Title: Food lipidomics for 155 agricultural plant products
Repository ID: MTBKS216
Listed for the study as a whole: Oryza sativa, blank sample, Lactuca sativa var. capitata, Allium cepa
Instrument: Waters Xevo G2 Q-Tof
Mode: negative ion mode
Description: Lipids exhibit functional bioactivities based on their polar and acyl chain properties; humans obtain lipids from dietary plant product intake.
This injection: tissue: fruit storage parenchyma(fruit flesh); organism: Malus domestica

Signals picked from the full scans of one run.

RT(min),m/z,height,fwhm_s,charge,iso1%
10.37,101.934,2.8e2,1,-,-
10.37,146.967,4.6e2,8,-,-
10.37,157.928,1.4e2,1,-,-
10.37,119.946,2.1e2,2,-,-
10.37,195.814,1.8e2,3,-,-
10.37,197.818,1.5e2,3,-,-
10.38,691.440,2.2e2,2,-,-
10.38,669.458,2.1e2,3,-,-
10.38,144.883,3.7e2,3,-,-
10.39,122.034,1.6e2,2,-,-
10.39,671.467,1.8e2,1,-,-
10.40,115.005,1.9e2,2,-,-
10.41,344.194,2.3e2,3,-,-
10.41,219.849,1.6e2,1,-,-
10.41,299.206,4.0e2,4,-,-
10.43,144.885,1.9e2,2,-,-
10.44,146.969,2.6e2,4,-,-
10.44,142.883,3.2e2,3,-,-
10.44,134.040,1.8e2,2,-,-
10.44,669.439,1.5e2,3,-,-
10.44,261.895,1.1e2,3,-,-
10.44,106.042,1.8e2,4,-,-
10.45,188.944,1.0e2,2,-,-
10.45,127.051,1.3e2,2,-,-
10.45,157.051,1.1e2,2,-,-
10.46,320.717,3.9e2,4,-,-
10.46,219.849,3.6e2,2,-,-
10.47,324.714,2.6e2,1,-,-
10.47,133.016,4.2e2,4,-,-
10.47,322.714,2.8e2,4,-,-
10.47,146.966,4.3e2,2,-,-
10.47,144.880,3.3e2,4,-,-
10.47,197.810,2.4e2,3,-,-
10.48,243.950,9.0e1,4,-,-
10.49,181.940,3.3e2,2,-,-
10.49,195.813,2.9e2,3,-,-
10.49,159.981,1.4e2,2,-,-
10.49,123.057,2.9e2,3,-,-
10.49,318.725,1.5e2,2,-,-
10.49,137.031,1.3e2,2,-,-
10.49,162.896,1.3e2,3,-,-
10.50,669.460,1.8e2,1,-,-
10.50,164.841,1.0e2,2,-,-
10.51,669.450,2.0e2,3,-,-
10.52,146.881,1.4e2,1,-,-
10.52,197.807,1.8e2,2,-,-
10.52,101.934,1.7e2,2,-,-
10.53,106.042,1.1e2,2,-,-
10.53,123.060,9.0e1,2,-,-
10.54,217.996,2.3e2,2,-,-
10.54,158.895,2.6e2,2,-,-
10.54,146.968,2.3e2,1,-,-
10.54,157.930,1.6e2,3,-,-
10.54,319.222,1.3e2,2,-,-
10.54,187.947,1.2e2,2,-,-
10.55,695.463,2.3e2,4,-,-
10.55,255.823,2.0e2,2,-,-
10.55,144.882,3.8e2,5,-,-
10.55,221.843,1.4e2,2,-,-
10.56,123.056,1.8e2,1,-,-
10.57,226.901,1.7e2,2,-,-
10.57,243.900,1.6e2,3,-,-
10.57,219.843,2.7e2,1,-,-
10.57,324.715,2.5e2,3,-,-
10.58,159.980,2.0e2,2,-,-
10.59,133.015,4.6e2,7,-,-
10.59,299.200,4.5e2,3,-,-
10.60,320.712,3.7e2,3,-,-
10.60,219.845,3.4e2,1,-,-
10.60,197.810,2.9e2,3,-,-
10.61,692.448,9.1e1,3,-,-
10.61,199.805,1.6e2,2,-,-
10.61,101.936,9.9e1,3,-,-
10.61,137.035,2.1e2,2,-,-
10.62,146.968,4.1e2,2,-,-
10.63,139.007,2.8e2,1,-,-
10.63,243.953,1.4e2,2,-,-
10.63,148.055,1.4e2,2,-,-
10.63,142.041,1.0e2,3,-,-
10.63,671.480,2.4e2,1,-,-
10.63,110.041,1.4e2,2,-,-
10.64,115.005,3.7e2,3,-,-
10.64,187.940,2.0e2,2,-,-
10.65,319.230,2.3e2,3,-,-
10.66,185.911,2.6e2,1,-,-
10.66,485.280,1.5e2,2,-,-
10.66,691.442,1.3e2,3,-,-
10.66,144.885,2.1e2,1,-,-
10.66,324.713,1.9e2,3,-,-
10.66,124.051,1.4e2,1,-,-
10.66,133.011,2.1e2,2,-,-
10.67,127.054,1.6e2,4,-,-
10.67,255.822,1.4e2,2,-,-
10.67,119.946,1.4e2,2,-,-
10.68,219.845,3.3e2,2,-,-
10.68,217.989,1.5e2,2,-,-
10.68,197.812,3.5e2,2,-,-
10.68,221.842,1.8e2,2,-,-
10.69,137.038,1.3e2,4,-,-
10.69,137.009,2.9e2,1,-,-
